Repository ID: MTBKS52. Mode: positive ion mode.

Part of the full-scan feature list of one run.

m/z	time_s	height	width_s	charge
656.611	1048	3.9e1	7	-
597.624	1048	3.5e1	9	-
217.108	1048	3.1e1	12	-
506.462	1048	2.1e1	3	-
371.270	1048	2.1e1	5	-
505.462	1048	2.0e1	5	-
526.443	1048	1.5e1	7	-
524.523	1049	4.8e1	8	-
601.546	1049	4.4e1	10	-
508.489	1049	4.2e1	8	-
573.495	1049	3.7e1	4	-
401.290	1049	3.7e1	5	-
547.505	1049	3.7e1	5	-
537.510	1049	3.5e1	6	-
551.537	1049	3.4e1	6	-
570.599	1049	2.8e1	4	-
649.637	1049	5.1e1	12	-
589.549	1049	4.7e1	4	-
651.652	1049	4.0e1	5	-
730.695	1049	3.7e1	8	-
641.584	1049	3.6e1	13	-
572.506	1049	3.0e1	3	-
558.510	1049	2.9e1	8	-
584.623	1049	2.5e1	4	-
519.463	1049	2.5e1	4	-
702.547	1049	1.6e1	5	-
601.534	1050	4.8e1	10	-
560.522	1050	4.2e1	4	-
655.606	1050	3.8e1	7	-
714.663	1050	3.2e1	4	-
261.135	1050	1.9e1	15	-
743.522	1050	1.6e1	4	-
421.347	1050	1.3e1	5	-
574.533	1050	4.9e1	10	-
567.560	1050	4.7e1	7	-
615.543	1050	4.6e1	4	-
659.619	1050	4.6e1	4	-
553.560	1050	4.3e1	5	-
559.495	1050	3.3e1	4	-
671.619	1050	3.2e1	4	-
711.653	1050	3.1e1	6	-
571.498	1050	2.7e1	4	-
506.483	1050	2.7e1	2	-
756.714	1050	2.5e1	7	-
639.563	1050	2.5e1	4	-
528.428	1050	2.3e1	8	-
727.626	1050	2.0e1	6	-
741.693	1050	1.8e1	3	-
124.090	1050	1.5e1	16	-
105.955	1050	1.1e1	2	-
600.551	1051	5.0e1	5	-
684.633	1051	4.6e1	5	-
700.661	1051	4.2e1	4	-
747.580	1051	2.9e1	6	-
530.483	1051	1.9e1	3	-
709.505	1051	1.8e1	4	-
478.438	1051	1.7e1	4	-
534.506	1051	4.8e1	9	-
696.657	1051	3.9e1	5	-
625.639	1051	3.5e1	6	-
511.490	1051	2.3e1	4	-
503.414	1051	2.1e1	2	-
517.456	1051	2.0e1	8	-
699.655	1052	3.0e1	6	-
498.504	1052	3.0e1	11	-
508.481	1052	2.9e1	11	-
728.711	1052	2.3e1	4	-
331.214	1052	1.5e1	4	-
617.568	1052	5.2e1	5	-
710.681	1052	4.2e1	6	-
643.587	1052	4.2e1	6	-
521.490	1052	2.7e1	8	-
513.420	1052	2.7e1	4	-
611.533	1052	1.8e1	5	-
725.689	1052	1.7e1	9	-
438.393	1052	1.3e1	6	-
657.612	1053	4.9e1	11	-
587.518	1053	3.8e1	15	-
561.508	1053	3.7e1	4	-
443.325	1053	3.4e1	7	-
611.632	1053	3.4e1	4	-
653.565	1053	2.5e1	4	-
653.692	1053	2.5e1	5	-
542.449	1053	2.3e1	4	-
469.393	1053	2.2e1	4	-
478.448	1053	2.0e1	3	-
752.537	1053	2.0e1	6	-
528.562	1053	1.9e1	3	-
557.579	1053	1.7e1	6	-
515.436	1053	1.7e1	7	-
527.542	1053	1.5e1	5	-
488.387	1053	1.0e1	4	-
670.626	1053	4.7e1	9	-
522.508	1053	4.3e1	6	-
686.643	1053	4.2e1	4	-
642.597	1053	3.6e1	4	-
556.477	1053	1.8e1	4	-
291.256	1053	9.1e0	3	-
651.660	1054	3.8e1	3	-
494.468	1054	2.6e1	15	-
556.584	1054	2.1e1	6	-
540.556	1054	5.1e1	2	-
547.492	1054	4.0e1	5	-
697.634	1054	2.8e1	3	-
555.573	1054	2.7e1	4	-
533.372	1054	2.1e1	3	-
531.471	1054	2.1e1	5	-
505.452	1054	2.1e1	5	-
519.465	1054	1.9e1	5	-
743.722	1054	1.6e1	6	-
100.114	1055	5.0e1	3	-
603.573	1055	4.3e1	5	-
102.129	1055	4.1e1	13	-
588.550	1055	5.2e1	26	-
357.268	1055	4.7e1	10	-
445.323	1055	3.6e1	10	-
145.991	1055	3.5e1	5	-
701.652	1055	3.0e1	4	-
129.990	1055	2.8e1	3	-
102.091	1055	2.0e1	7	-
763.742	1055	1.7e1	3	-
365.893	1055	1.6e1	3	-
468.448	1055	1.6e1	5	-
401.292	1056	4.4e1	12	-
443.333	1056	3.5e1	8	-
685.450	1056	3.4e1	8	-
506.470	1056	2.4e1	6	-
584.513	1056	2.0e1	7	-
217.106	1056	3.0e1	7	-
362.932	1056	2.9e1	6	-
555.586	1056	2.4e1	8	-
508.491	1056	2.4e1	6	-
597.513	1056	2.1e1	4	-
585.610	1056	1.2e1	6	-
659.619	1057	5.1e1	5	-
697.650	1057	3.4e1	7	-
598.531	1057	2.5e1	7	-
469.926	1057	2.2e1	3	-
776.738	1057	1.6e1	4	-
479.451	1057	1.2e1	5	-
724.715	1057	3.2e1	4	-
736.691	1057	2.6e1	3	-
721.625	1057	2.5e1	5	-
493.442	1057	2.1e1	10	-
380.337	1057	1.7e1	8	-
686.471	1057	1.6e1	5	-
588.544	1058	4.6e1	2	-
730.697	1058	4.2e1	5	-
732.707	1058	4.0e1	6	-
430.923	1058	3.6e1	5	-
560.527	1058	3.4e1	5	-
754.700	1058	3.2e1	6	-
708.512	1058	3.0e1	8	-
532.486	1058	2.5e1	7	-
759.648	1058	2.4e1	4	-
158.969	1058	4.6e1	8	-
102.095	1058	2.5e1	8	-
242.933	1058	2.1e1	5	-
509.474	1059	1.9e1	3	-
669.619	1059	4.3e1	8	-
597.616	1059	3.3e1	4	-
762.749	1059	1.9e1	4	-
526.421	1059	1.6e1	4	-
548.516	1060	4.6e1	11	-
510.506	1060	3.8e1	11	-
524.512	1060	3.6e1	6	-
627.554	1060	3.6e1	8	-
535.505	1060	2.8e1	3	-
313.239	1060	2.4e1	5	-
557.473	1060	2.3e1	3	-
197.981	1060	1.7e1	4	-
579.566	1060	4.9e1	9	-
613.538	1060	4.4e1	6	-
539.534	1060	4.1e1	24	-
129.993	1060	3.4e1	12	-
703.682	1060	3.0e1	6	-
506.465	1060	2.3e1	6	-
124.089	1060	1.2e1	4	-
536.515	1061	5.2e1	5	-
567.571	1061	4.6e1	6	-
716.675	1061	4.6e1	5	-
657.603	1061	4.3e1	4	-
651.659	1061	4.2e1	4	-
679.660	1061	3.7e1	6	-
573.503	1061	3.5e1	4	-
541.559	1061	2.5e1	8	-
339.346	1061	1.8e1	6	-
492.453	1061	1.7e1	7	-
563.538	1061	4.2e1	3	-
413.272	1061	3.2e1	10	-
694.499	1061	2.6e1	10	-
556.576	1061	2.1e1	5	-
763.704	1061	1.8e1	5	-
675.660	1062	4.8e1	5	-
671.624	1062	4.6e1	7	-
533.482	1062	3.1e1	5	-
520.486	1062	2.9e1	11	-
545.472	1062	2.7e1	4	-
664.469	1062	1.5e1	4	-
614.563	1062	5.1e1	5	-
524.524	1062	5.0e1	6	-
702.678	1062	4.4e1	3	-
548.523	1062	4.3e1	4	-
695.614	1062	4.1e1	4	-
712.653	1062	3.6e1	17	-
366.317	1062	2.4e1	6	-
401.950	1062	1.5e1	6	-
561.523	1063	4.1e1	5	-
537.518	1063	3.7e1	7	-
498.503	1063	2.6e1	6	-
362.939	1063	1.9e1	5	-
688.664	1063	4.9e1	8	-
615.565	1063	3.9e1	6	-
611.643	1063	3.8e1	7	-
525.520	1063	3.5e1	11	-
699.633	1063	3.1e1	5	-
217.113	1063	2.5e1	3	-
473.342	1063	2.4e1	6	-
503.431	1063	2.2e1	6	-
715.587	1063	2.1e1	5	-
645.607	1064	5.1e1	10	-
526.534	1064	5.1e1	7	1
665.649	1064	4.8e1	5	-
628.576	1064	4.4e1	5	-
563.534	1064	4.3e1	5	-
641.577	1064	4.3e1	8	-
673.637	1064	4.1e1	4	-
656.603	1064	4.1e1	4	-
714.685	1064	3.5e1	4	-
685.634	1064	3.5e1	8	-
539.527	1064	3.3e1	4	-
724.693	1064	2.8e1	4	-
410.354	1064	2.3e1	5	-
698.644	1064	4.3e1	11	-
523.501	1064	3.6e1	6	-
584.612	1064	2.9e1	6	-
639.668	1064	2.8e1	4	-
445.320	1064	2.6e1	6	-
440.369	1064	2.4e1	5	-
518.464	1064	2.2e1	6	-
555.462	1064	2.0e1	5	-
491.435	1064	1.9e1	6	-
478.435	1064	1.7e1	5	-
339.354	1064	1.7e1	4	-
485.390	1064	1.2e1	5	-
102.128	1064	1.1e1	4	-
512.520	1065	3.4e1	6	-
518.455	1065	2.6e1	6	-
509.485	1065	2.3e1	5	-
501.405	1065	1.8e1	4	-
600.546	1065	4.7e1	4	-
707.651	1065	4.1e1	3	-
613.556	1065	3.2e1	4	-
273.167	1065	3.0e1	12	-
598.519	1065	3.0e1	5	-
313.236	1065	2.7e1	5	-
449.381	1065	1.8e1	5	-
498.396	1065	1.7e1	3	-
510.499	1066	4.6e1	5	-
357.263	1066	4.5e1	10	-
507.465	1066	3.9e1	6	-
684.624	1066	3.8e1	3	-
559.503	1066	3.8e1	4	-
523.492	1066	3.6e1	2	-
571.486	1066	3.4e1	8	-
719.560	1066	2.8e1	5	-
484.389	1066	2.6e1	5	-
313.244	1066	2.4e1	5	-
553.548	1067	4.9e1	4	-
560.512	1067	4.4e1	8	-
669.608	1067	4.0e1	7	-
711.662	1067	3.3e1	4	-
533.488	1067	3.1e1	5	-
541.453	1067	1.8e1	3	-
470.471	1067	1.2e1	4	-
165.117	1067	1.1e1	4	-
548.511	1067	5.1e1	3	-
534.503	1067	4.1e1	12	-
217.108	1067	2.9e1	3	-
495.471	1067	2.2e1	3	-
173.084	1067	1.3e1	3	-
673.623	1068	5.2e1	4	-
567.557	1068	4.6e1	6	-
521.482	1068	3.9e1	3	-
529.439	1068	2.4e1	3	-
527.425	1068	1.9e1	3	-
687.654	1068	4.5e1	6	-
109.965	1069	4.8e1	2	-
103.508	1069	3.4e1	2	-
137.971	1070	5.2e1	3	-
420.797	1070	4.2e1	3	-
201.982	1070	4.1e1	4	-
183.969	1070	5.0e1	4	-
224.997	1070	3.6e1	4	-
139.926	1070	3.2e1	3	-
491.721	1070	2.1e1	5	-
130.010	1071	3.4e1	3	-
520.724	1071	2.9e1	5	-
199.991	1072	3.0e1	3	-
102.017	1072	1.6e1	4	-
354.843	1073	5.3e1	3	-
353.838	1073	4.7e1	4	-
396.745	1073	4.4e1	5	-
371.839	1073	1.8e1	4	-
329.816	1073	9.2e0	3	-
133.932	1074	3.9e1	5	-
272.885	1074	3.7e1	4	-
217.868	1074	2.7e1	5	-
314.827	1074	2.7e1	4	-
330.812	1074	9.1e0	3	-
448.716	1074	1.4e1	3	-
156.970	1075	5.2e1	10	-
129.959	1075	3.2e1	7	-
434.726	1075	2.3e1	3	-
420.788	1075	4.5e1	5	-
163.996	1075	1.8e1	6	-
398.771	1075	1.6e1	7	-
294.870	1076	2.4e1	7	-
276.896	1076	1.9e1	4	-
271.892	1076	1.9e1	4	-
463.715	1076	1.3e1	3	-
379.799	1076	1.1e1	5	-
361.808	1076	9.8e0	4	-
185.986	1076	9.5e0	2	-
143.964	1076	4.0e1	8	-
126.965	1076	3.3e1	11	-
301.891	1077	2.3e1	5	-
494.810	1077	4.7e1	8	-
262.864	1077	4.1e1	6	-
125.968	1077	1.7e1	7	-
141.000	1077	1.6e1	3	-
302.894	1077	1.4e1	9	-
512.827	1078	3.7e1	3	-
109.021	1078	2.1e1	11	-
277.873	1078	1.3e1	5	-
121.962	1078	1.1e1	5	-
525.725	1078	1.8e1	6	-
137.992	1078	1.8e1	11	-
296.849	1078	1.2e1	4	-
125.471	1078	1.1e1	10	-
105.961	1078	9.1e0	2	-
110.522	1079	3.9e1	10	-
176.980	1079	2.2e1	9	-
406.797	1079	2.0e1	6	-
127.459	1079	1.7e1	8	-
145.983	1079	9.1e0	4	-
512.834	1080	3.3e1	2	-
260.878	1080	2.9e1	9	-
185.922	1080	1.3e1	7	-
148.471	1080	1.4e1	8	-
122.968	1080	1.1e1	8	-
124.962	1081	1.6e1	5	-
291.873	1081	1.6e1	3	-
160.975	1081	1.5e1	3	-
364.811	1081	1.0e1	6	-
425.798	1081	1.2e1	3	-
509.726	1082	2.2e1	4	-
156.975	1083	3.7e1	8	-
597.654	1083	1.9e1	5	-
180.991	1083	1.7e1	7	-
130.015	1083	1.4e1	5	-
259.893	1084	5.0e1	10	-
453.793	1084	4.7e1	9	-
143.968	1084	3.2e1	5	-
256.898	1084	2.9e1	8	-
480.723	1084	2.5e1	8	-
295.891	1084	1.4e1	5	-
286.895	1084	1.3e1	3	-
143.045	1084	1.8e1	7	-
127.457	1084	1.5e1	8	-
238.375	1084	1.4e1	7	-
206.437	1085	1.6e1	7	-
109.025	1085	1.6e1	3	-
238.370	1085	1.4e1	7	-
201.004	1085	1.0e1	4	-
141.001	1085	1.3e1	4	-
318.804	1086	2.7e1	7	-
334.880	1086	9.1e0	3	-
512.831	1086	2.7e1	7	-
453.786	1087	4.6e1	5	-
115.970	1087	4.4e1	24	-
136.461	1087	1.2e1	7	-
303.892	1087	3.3e1	6	-
100.510	1087	1.7e1	3	-
481.725	1087	1.6e1	6	-
597.660	1087	1.3e1	4	-
288.897	1088	1.5e1	7	-
264.877	1088	1.4e1	5	-
271.892	1088	9.1e0	4	-
244.876	1088	3.1e1	5	-
285.901	1088	2.2e1	5	-
276.897	1089	2.8e1	4	-
318.797	1089	2.6e1	13	-
144.989	1089	2.0e1	6	-
117.939	1089	3.1e1	16	-
305.898	1089	2.5e1	7	-
242.898	1089	1.1e1	6	-
247.948	1090	9.1e0	4	-
581.647	1090	9.1e0	4	-
304.901	1090	2.9e1	5	-
